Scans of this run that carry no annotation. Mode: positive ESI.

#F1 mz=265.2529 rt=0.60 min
120.081=100 166.086=94
100.075=14 103.053=13
149.060=9 167.089=9
121.085=8 131.048=4
190.087=4 149.140=3

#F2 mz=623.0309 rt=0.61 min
623.036=100 540.006=70
393.970=49 477.992=38
558.016=38 415.981=36
475.996=34 351.962=26
331.952=25 143.069=24
394.975=23 247.933=22
541.015=22 329.953=21
290.930=20 267.935=19
455.986=18 269.936=18
270.929=17 166.084=16
279.142=16

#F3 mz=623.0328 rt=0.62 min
623.032=100 540.008=67
558.015=38 331.953=33
475.991=30 477.989=28
455.986=27 166.084=25
393.975=23 186.966=23
415.973=22 267.941=20
289.948=20 308.941=19
351.960=19 292.921=18
245.933=17 329.952=17
206.968=16 381.172=15
457.989=15 248.912=15

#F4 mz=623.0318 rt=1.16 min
540.006=100 623.030=90
455.988=45 393.969=43
477.989=40 475.987=37
558.012=29 331.951=27
125.994=21 309.950=19
457.979=18 316.949=18
289.945=17 416.970=17
274.932=17 349.970=17
329.956=16 227.925=15
391.976=14 477.001=14
287.950=14 352.948=14

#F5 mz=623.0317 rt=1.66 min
623.028=100 540.007=79
475.996=61 413.973=42
455.981=39 558.016=33
351.964=33 415.971=30
248.917=30 477.987=30
393.969=26 433.987=26
329.953=22 336.958=20
274.934=20 270.983=19
289.943=19 310.998=19
291.939=18 331.957=18
541.012=18 457.989=17

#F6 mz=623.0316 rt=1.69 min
540.008=100 623.034=96
475.993=42 477.991=42
413.977=34 393.975=34
558.017=34 287.946=33
415.972=22 455.991=22
204.974=21 290.011=20
290.923=20 329.957=20
351.962=20 331.953=18
416.949=17 288.932=17
269.936=16 333.946=16
478.991=16 477.000=16

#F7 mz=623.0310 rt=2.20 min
540.007=100 623.030=79
475.997=56 558.017=46
477.988=43 413.974=42
415.970=39 393.970=39
455.984=27 285.954=22
186.963=22 287.938=22
329.962=22 373.973=21
541.017=20 290.930=20
245.935=18 269.939=16
331.952=16 351.956=16
333.948=14 229.920=13

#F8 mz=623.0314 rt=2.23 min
623.033=100 540.003=84
415.968=50 475.991=35
477.987=31 455.985=30
352.952=21 243.933=20
393.970=19 289.941=18
274.931=18 373.965=17
395.967=16 559.013=16
287.946=16 331.955=16
272.934=16 477.002=16
290.926=15 269.931=14
558.013=14 309.951=13

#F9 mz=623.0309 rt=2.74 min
540.008=100 623.029=88
558.016=51 475.995=49
477.987=49 393.969=46
415.968=42 274.934=34
290.923=33 331.955=31
248.978=28 411.978=26
289.940=26 353.952=24
391.976=24 268.922=23
351.957=21 455.991=20
311.952=20 333.954=20
413.979=18 457.987=17

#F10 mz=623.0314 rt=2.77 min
623.029=100 540.005=58
558.017=50 477.989=42
413.974=41 393.970=39
475.995=30 415.972=28
336.949=25 331.951=24
269.932=23 212.916=20
290.927=19 285.951=19
455.984=18 353.960=16
329.962=16 289.944=15
495.998=14 208.968=14
311.944=14 246.924=12

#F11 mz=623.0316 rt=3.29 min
623.030=100 540.004=99
300.157=46 397.207=45
558.012=43 477.987=42
126.055=41 541.005=30
393.972=28 158.093=27
399.225=25 476.003=24
339.169=24 301.155=23
175.119=20 413.976=19
254.152=19 333.950=18
203.104=17 620.209=17

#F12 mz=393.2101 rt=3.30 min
393.209=100 216.087=13
136.074=12 300.108=10
240.090=8 185.160=8
110.069=8 202.126=7
123.046=7 149.021=7
201.125=7 249.097=6
217.092=6 178.134=6
120.083=6 159.075=6
246.096=6 166.086=5
213.159=5 230.103=5
156.099=5 258.100=5

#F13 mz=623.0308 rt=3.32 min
623.030=100 540.007=95
397.208=48 339.164=38
477.989=31 382.197=27
455.981=26 300.152=26
271.174=23 227.179=23
621.330=22 398.212=22
262.125=21 558.013=20
393.970=20 457.306=20
351.965=19 201.121=19
203.104=17 399.230=17
229.125=15 621.276=15

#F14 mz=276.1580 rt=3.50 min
120.081=100 276.158=42
263.073=21 265.083=16
233.164=9 114.102=9
171.048=7 103.056=7
131.130=7 166.088=6
207.082=6 132.128=6
219.081=5 132.100=5
247.076=5 235.075=4
239.112=4 266.089=4
264.077=4 120.060=4
137.096=4 157.111=4

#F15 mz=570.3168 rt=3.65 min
570.317=100 257.089=54
120.082=26 553.225=25
357.217=23 213.155=18
110.070=18 407.154=15
245.115=15 164.107=14
229.155=13

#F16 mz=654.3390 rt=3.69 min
654.336=100 227.101=15
129.101=14 292.127=13
652.279=12 203.128=10
204.101=10 120.082=9
346.138=9

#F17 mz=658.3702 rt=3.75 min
658.368=100 341.179=12
136.072=11 199.103=11
227.099=11 329.142=10
229.150=10 285.176=8
215.138=7 189.093=7
656.282=7 522.204=7

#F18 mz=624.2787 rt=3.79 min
622.028=100 622.109=6
540.009=6 475.994=5
558.008=5 413.974=5
512.261=5 186.093=3
394.964=3 455.987=3
457.988=3 477.996=3

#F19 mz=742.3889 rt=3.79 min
742.395=100 331.223=33
171.065=23 740.445=21
245.131=20 740.382=20

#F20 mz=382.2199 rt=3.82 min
263.128=100 133.086=50
166.088=42 373.214=41
177.112=32 188.103=26
232.129=24 245.117=24
241.135=23 210.116=18
373.717=18 264.129=16
217.107=14 219.118=14
144.079=12 155.066=12
134.088=11 221.137=11
347.219=11 196.086=10
329.202=9 276.156=9

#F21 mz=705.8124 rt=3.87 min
182.081=100 234.124=81
136.075=50 165.054=47
359.169=40 615.271=39
295.166=37 615.776=34
554.245=32 120.080=31
525.230=28 262.118=27
260.087=22 705.815=22
467.211=21 671.313=20
410.200=20 201.122=20
217.097=19 183.085=19
296.168=19 226.117=18

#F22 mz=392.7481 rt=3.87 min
221.138=100 177.112=91
133.086=89 199.126=64
384.236=57 155.099=42
188.104=39 166.090=37
243.150=36 144.076=26
102.068=22 283.175=17
265.162=17 124.081=17
362.226=16 210.115=15
232.131=15 178.116=13
175.095=13 309.191=13
384.740=12 146.093=10

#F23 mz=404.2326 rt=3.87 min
395.227=100 133.086=89
188.103=85 166.089=71
395.728=60 177.112=57
210.116=57 144.076=42
232.130=31 254.142=30
384.735=23 199.122=19
221.137=19 373.215=18
309.192=17 175.096=17
102.069=15 276.154=15
385.238=14 165.017=13
197.106=13 396.727=13

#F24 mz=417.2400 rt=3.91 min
133.086=100 177.112=92
221.138=57 188.103=39
301.155=38 199.124=35
166.090=34 210.116=33
180.102=31 155.099=30
144.075=25 232.128=24
265.165=16 417.238=15
243.150=15 254.141=12
406.749=12 302.158=12
102.069=12 178.116=11
124.079=11 353.218=10

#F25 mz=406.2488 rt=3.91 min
177.112=100 133.086=74
155.099=41 221.139=32
199.125=31 243.149=17
146.094=12 102.068=11
134.090=9 168.107=9
265.164=9 124.078=9
406.247=8 164.103=7
178.114=7 309.189=6
222.139=5 131.071=5
371.226=4 327.202=3

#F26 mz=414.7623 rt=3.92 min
177.113=100 133.086=82
221.139=55 199.125=42
406.247=42 166.089=31
243.152=29 155.099=26
188.103=25 265.165=23
210.115=20 301.156=18
144.076=17 180.103=14
124.080=12 309.190=12
406.749=11 178.116=9
353.221=9 232.131=8
102.068=7 414.765=7

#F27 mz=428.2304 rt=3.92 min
428.231=100 188.103=36
133.085=35 417.239=33
166.090=29 417.740=23
144.076=23 177.112=21
210.115=20 232.129=20
425.722=12 276.153=10
254.140=10 221.139=8
180.101=8 425.223=7
304.173=5 373.716=5
418.242=5 426.221=5
175.093=4 134.091=4

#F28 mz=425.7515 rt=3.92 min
417.238=100 177.112=73
166.090=72 133.086=70
188.103=50 180.102=49
232.129=47 210.115=45
221.137=40 406.248=34
303.168=30 417.742=27
144.077=26 254.143=24
276.154=23 199.124=23
406.748=21 243.150=18
414.759=16 265.164=15
415.261=12 298.169=12

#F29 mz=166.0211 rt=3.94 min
166.020=100 137.017=18
134.047=15 138.024=7
133.040=3 121.043=2
139.009=1 111.013=1
106.027=1 105.071=1
135.047=1

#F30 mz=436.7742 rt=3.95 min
177.113=100 133.086=95
221.138=69 199.125=43
428.264=37 155.099=27
166.090=27 265.164=25
188.103=22 243.152=20
232.130=19 210.115=15
428.762=14 144.077=14
178.114=13 309.192=10
102.067=10 436.775=9
283.176=9 124.081=9
131.070=9 435.250=8

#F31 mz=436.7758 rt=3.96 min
133.086=100 177.113=74
221.139=51 199.125=37
155.099=33 243.151=28
428.262=25 188.103=23
166.090=22 210.117=19
265.165=17 436.778=13
254.142=11 144.077=10
406.248=10 435.254=10
222.141=8 232.129=8
102.066=8 397.248=8
175.096=7 146.094=7

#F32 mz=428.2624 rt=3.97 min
133.086=100 177.113=100
155.099=63 221.138=47
199.125=37 243.152=20
265.165=14 102.067=13
178.115=10 124.079=10
146.093=10 353.219=9
415.254=9 239.148=9
168.108=8 175.095=7
309.190=7 111.072=6
283.176=6 219.119=6
134.088=5 190.120=5

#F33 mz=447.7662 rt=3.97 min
133.086=100 177.112=87
439.252=56 221.138=34
232.128=30 210.116=25
428.259=24 199.126=22
166.090=21 436.773=21
439.757=20 188.103=19
144.078=18 254.141=18
155.099=18 243.149=14
428.761=13 265.161=13
447.762=11 440.259=11
437.274=11 276.155=10

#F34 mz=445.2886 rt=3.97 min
133.085=100 439.252=72
177.111=62 428.260=61
436.777=54 188.103=54
232.129=49 221.138=41
437.275=29 243.153=27
276.156=24 144.080=24
265.165=22 254.140=21
303.168=21 166.090=21
124.078=20 429.261=20
439.755=19 180.101=19
428.766=18 102.068=18

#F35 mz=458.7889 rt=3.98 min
177.112=100 133.087=99
221.139=61 199.126=44
243.152=34 450.273=31
265.166=24 210.117=23
155.099=20 188.103=20
166.090=18 232.129=16
458.788=15 144.077=14
102.067=14 450.775=13
254.143=11 124.081=11
146.094=10 353.217=8
175.097=8 134.089=7

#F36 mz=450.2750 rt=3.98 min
177.113=100 133.087=75
221.138=46 199.125=37
155.099=35 243.152=15
102.067=15 124.081=13
265.165=12 146.094=11
178.115=9 168.107=7
283.175=5 309.189=5
219.123=4 239.150=4
175.097=4 134.091=4
180.102=4 131.071=4
164.104=4 303.172=3

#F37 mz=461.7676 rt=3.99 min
133.086=100 177.112=93
221.138=66 188.102=42
166.090=40 144.077=38
210.116=31 199.125=30
232.128=26 155.100=23
450.274=19 254.143=15
461.766=15 265.166=14
102.067=14 243.151=13
309.192=10 450.772=10
124.081=9 134.089=9
276.157=9 175.095=8

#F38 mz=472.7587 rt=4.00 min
229.155=100 472.759=15
133.086=12 120.081=10
461.266=8 461.768=8
177.112=7 232.129=5
230.157=5 219.149=5
166.089=5 188.102=4
210.115=4 247.145=4
144.076=4 276.157=3

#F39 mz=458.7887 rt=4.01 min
177.113=100 133.086=84
221.138=64 199.125=28
243.152=28 265.163=24
188.102=21 450.273=20
166.089=19 210.116=16
450.778=15 309.192=14
144.077=14 124.079=14
155.098=14 353.218=12
458.789=11 232.129=11
102.067=11 230.150=9
397.240=8 254.143=8

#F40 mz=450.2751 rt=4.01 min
177.113=100 133.086=67
199.125=40 155.098=39
221.138=38 243.150=16
102.067=13 146.093=11
124.079=11 265.164=10
309.192=9 178.113=8
175.098=7 239.148=6
168.109=6 327.201=5
254.145=5 111.072=5
222.140=5 131.069=5
208.131=5 315.054=5

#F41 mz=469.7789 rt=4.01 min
177.112=100 133.087=91
221.138=51 155.099=37
461.265=36 199.126=31
243.152=20 461.768=19
458.788=16 254.143=15
124.080=13 450.273=12
232.129=11 210.114=11
166.091=11 265.163=10
188.104=10 102.068=10
459.286=10 298.167=9
146.093=9 469.775=8

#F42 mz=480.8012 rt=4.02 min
133.086=100 177.112=80
221.138=62 199.125=35
243.151=32 472.287=27
188.103=26 480.800=20
265.164=20 210.116=19
166.090=17 155.099=17
232.129=14 144.077=12
254.142=12 175.097=11
309.189=9 397.243=9
472.788=9 353.217=8
102.067=8 178.115=7

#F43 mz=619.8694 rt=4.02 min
540.002=100 611.353=77
133.085=67 477.985=52
619.876=49 177.111=49
266.149=46 185.096=44
611.853=43 305.157=41
488.247=40 283.171=38
415.254=32 175.094=31
239.150=31 296.099=31
205.096=30 302.146=28
349.186=28 178.118=28
375.204=27 481.258=25

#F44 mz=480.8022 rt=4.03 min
133.086=100 177.112=92
221.138=45 243.152=25
199.125=25 472.286=24
188.101=23 265.164=22
166.089=20 155.099=19
210.115=17 124.080=14
309.190=12 232.129=12
102.068=11 480.802=11
254.143=11 144.077=9
472.787=9 134.089=9
353.217=9 239.149=7

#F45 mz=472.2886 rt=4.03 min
177.112=100 133.086=86
229.155=57 155.099=52
221.138=51 199.125=43
243.152=20 265.166=16
102.067=16 124.081=11
146.094=11 134.088=10
309.192=8 175.097=8
164.106=7 168.107=7
230.157=7 472.286=6
178.114=6 283.174=6
190.124=5 222.139=5

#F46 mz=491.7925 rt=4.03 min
133.086=100 483.278=99
177.113=88 483.780=61
480.801=54 491.790=51
221.139=43 210.115=36
166.090=33 188.103=32
481.302=31 199.125=30
232.128=30 472.287=28
254.142=27 243.152=22
265.165=20 484.279=19
489.313=17 472.788=17
144.077=17 481.802=16

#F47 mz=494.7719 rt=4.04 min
177.112=100 133.086=95
155.098=47 221.138=41
199.125=36 494.770=28
243.150=25 483.779=23
265.165=21 483.279=21
102.067=16 188.103=13
124.082=12 175.096=11
166.090=10 232.130=10
254.143=10 146.094=9
491.790=9 144.077=9
134.089=9 492.296=9

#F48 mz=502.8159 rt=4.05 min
133.086=100 177.113=87
221.139=64 199.125=37
243.152=27 502.815=23
232.129=23 494.301=22
265.166=22 188.103=20
166.089=20 210.116=18
144.077=17 102.067=15
155.099=14 254.143=14
494.805=12 353.217=12
134.089=10 124.080=10
309.191=9 178.116=6

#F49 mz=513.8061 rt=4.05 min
505.292=100 502.815=66
133.087=63 513.805=62
505.793=49 177.112=43
503.315=28 494.301=28
232.129=23 221.139=22
254.142=20 511.328=18
210.117=18 188.103=15
503.816=15 276.156=15
506.296=13 265.163=12
166.090=12 298.168=9
494.803=9 144.077=8

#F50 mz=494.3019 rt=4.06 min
177.112=100 133.086=96
199.125=53 221.139=52
155.099=41 243.152=24
265.165=19 102.067=12
124.080=12 146.093=10
309.191=9 175.096=7
134.089=6 287.178=5
178.115=5 117.091=5
483.276=5 168.106=5
131.070=5 219.122=4
327.201=4 353.218=4

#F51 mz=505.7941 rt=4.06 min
133.086=100 177.113=91
221.139=61 188.104=43
210.116=38 232.130=35
254.140=31 199.125=31
166.090=28 243.150=26
144.077=21 265.164=19
494.798=18 178.115=17
276.155=15 309.192=15
494.303=14 155.100=14
505.793=12 502.816=12
102.067=11 353.217=11

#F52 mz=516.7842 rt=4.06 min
516.784=100 177.113=58
505.793=58 133.086=53
505.293=44 514.306=42
513.803=41 221.138=28
166.090=27 254.143=23
188.103=21 210.115=20
506.296=20 232.128=17
144.078=16 265.165=12
155.098=10 199.124=10
483.782=9 514.807=9
276.156=8 243.150=8

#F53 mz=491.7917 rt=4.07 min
177.112=100 133.086=92
221.138=63 199.125=56
155.099=35 243.151=24
265.165=22 102.068=17
309.190=10 124.079=10
178.115=8 146.093=7
266.164=7 353.215=7
190.122=6 142.092=6
164.103=6 175.095=6
186.115=6 131.069=5
237.129=5 472.282=5

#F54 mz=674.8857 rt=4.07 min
133.087=100 177.112=75
674.883=62 666.374=56
663.895=55 666.873=34
672.914=27 349.183=26
419.231=23 481.263=22
283.175=21 393.210=19
667.867=19 664.393=18
437.234=18 327.199=17
137.059=17 672.405=17
131.070=16 569.307=15
331.170=15 448.252=15

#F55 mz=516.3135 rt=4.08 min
177.112=100 133.086=94
221.139=57 155.099=44
199.126=43 243.150=28
265.165=21 505.292=15
102.068=12 124.080=11
513.802=9 175.097=8
146.093=8 178.115=8
168.107=6 309.190=6
131.071=6 506.297=5
276.156=5 219.120=5
232.128=5 283.175=5

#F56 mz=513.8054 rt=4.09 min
177.112=100 133.086=94
221.139=67 155.098=41
199.126=39 265.164=21
243.152=18 102.068=12
124.081=9 210.118=8
175.095=8 505.294=8
309.189=8 146.095=7
502.816=7 178.115=6
397.243=6 188.102=6
283.175=5 513.803=5
503.311=5 353.218=5

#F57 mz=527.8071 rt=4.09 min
133.086=100 177.112=84
221.138=40 188.103=37
232.129=34 254.141=25
166.090=24 210.116=23
243.151=23 525.327=18
155.099=18 265.164=18
199.126=18 144.076=15
276.157=14 527.805=12
516.311=12 353.215=11
102.068=11 516.813=10
178.115=10 134.089=9

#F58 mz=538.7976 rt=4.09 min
538.798=100 133.086=53
527.307=53 177.112=44
536.319=39 527.807=36
535.818=35 528.305=17
221.138=17 188.104=16
254.141=16 210.114=15
536.820=15 232.129=14
166.088=13 144.077=13
276.155=12 199.124=8
528.809=8 265.163=7
309.190=6 124.079=6

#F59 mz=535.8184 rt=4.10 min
177.112=100 133.086=95
221.137=60 535.817=56
199.124=36 527.304=35
524.823=32 243.151=31
155.099=29 265.164=27
527.806=21 102.067=17
525.328=17 533.338=15
309.190=13 516.314=12
166.088=12 124.080=12
210.116=12 528.309=12
144.075=11 353.216=11

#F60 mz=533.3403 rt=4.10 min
524.826=100 133.086=71
527.307=52 177.112=44
533.341=32 221.139=31
525.328=24 527.807=20
102.068=19 516.315=18
210.117=17 254.142=16
528.307=15 265.162=14
232.128=14 516.813=14
525.828=13 144.079=13
124.080=13 298.168=12
199.126=11 166.090=11

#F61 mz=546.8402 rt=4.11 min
133.086=100 177.112=74
221.138=60 546.840=44
243.151=27 265.164=26
199.125=23 538.326=22
210.116=19 166.089=15
309.193=13 232.129=13
188.103=13 538.828=12
254.143=11 295.689=11
102.068=11 124.081=11
276.155=11 155.099=11
252.165=10 274.179=9

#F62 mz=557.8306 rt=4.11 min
557.832=100 549.317=78
546.840=56 133.086=54
177.112=45 555.353=45
549.818=43 547.342=34
555.853=29 232.128=16
547.843=15 254.142=14
188.103=14 144.077=14
550.321=13 210.115=13
538.327=12 221.138=11
276.156=10 298.168=8
265.166=8 166.089=8

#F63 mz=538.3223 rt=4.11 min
177.112=100 133.086=98
221.138=65 199.124=53
243.150=34 155.098=29
265.164=23 102.067=14
124.080=9 527.306=9
309.191=9 175.096=8
178.114=7 535.817=7
134.089=7 222.140=6
146.093=6 527.805=6
131.070=5 283.176=5
276.156=5 536.318=5

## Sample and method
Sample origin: Homo sapiens
MS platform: maXis
Study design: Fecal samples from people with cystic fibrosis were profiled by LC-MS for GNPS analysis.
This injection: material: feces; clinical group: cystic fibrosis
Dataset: CF Fecal study
Tags: cystic fibrosis, fecal
